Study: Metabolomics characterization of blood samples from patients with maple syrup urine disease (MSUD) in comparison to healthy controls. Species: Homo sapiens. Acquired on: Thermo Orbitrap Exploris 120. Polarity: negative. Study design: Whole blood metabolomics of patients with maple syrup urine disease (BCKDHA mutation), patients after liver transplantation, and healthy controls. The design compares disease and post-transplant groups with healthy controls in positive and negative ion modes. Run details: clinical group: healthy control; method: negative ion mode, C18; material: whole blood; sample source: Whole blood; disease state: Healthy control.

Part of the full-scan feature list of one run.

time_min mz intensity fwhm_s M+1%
0.47 102.056 4.6e5 1 -
0.47 87.009 4.4e5 1 -
0.47 75.009 4.2e5 1 -
0.47 174.041 3.6e5 1 -
0.47 197.895 3.3e5 1 -
0.47 213.017 2.6e5 1 -
0.47 98.974 2.4e5 1 -
0.47 360.971 1.6e5 1 -
0.47 73.029 1.0e5 2 -
0.47 204.004 7.1e5 1 -
0.47 302.908 6.1e5 1 -
0.47 354.994 5.9e5 2 13
0.47 384.959 4.3e5 2 -
0.47 376.082 2.3e5 1 -
0.48 152.884 6.5e5 1 -
0.48 150.887 6.1e5 1 -
0.48 112.897 6.0e5 1 -
0.48 390.953 4.5e5 1 -
0.48 364.812 7.6e5 1 -
0.48 272.908 6.1e5 1 -
0.48 498.877 6.0e5 2 -
0.48 362.815 5.0e5 1 -
0.48 274.866 4.9e5 1 -
0.48 442.917 4.8e5 1 -
0.48 500.873 4.3e5 1 -
0.48 280.812 4.1e5 2 -
0.48 274.905 3.9e5 2 -
0.49 214.949 7.2e5 2 -
0.49 396.927 7.2e5 1 -
0.49 372.882 7.1e5 1 -
0.49 282.937 6.9e5 1 -
0.49 408.968 6.8e5 1 -
0.49 227.101 6.8e5 1 -
0.49 378.956 6.2e5 1 -
0.49 476.933 6.2e5 1 -
0.49 468.862 6.1e5 1 -
0.49 298.950 6.1e5 1 -
0.49 290.879 6.0e5 1 -
0.49 131.046 5.7e5 2 -
0.49 74.025 5.6e5 2 -
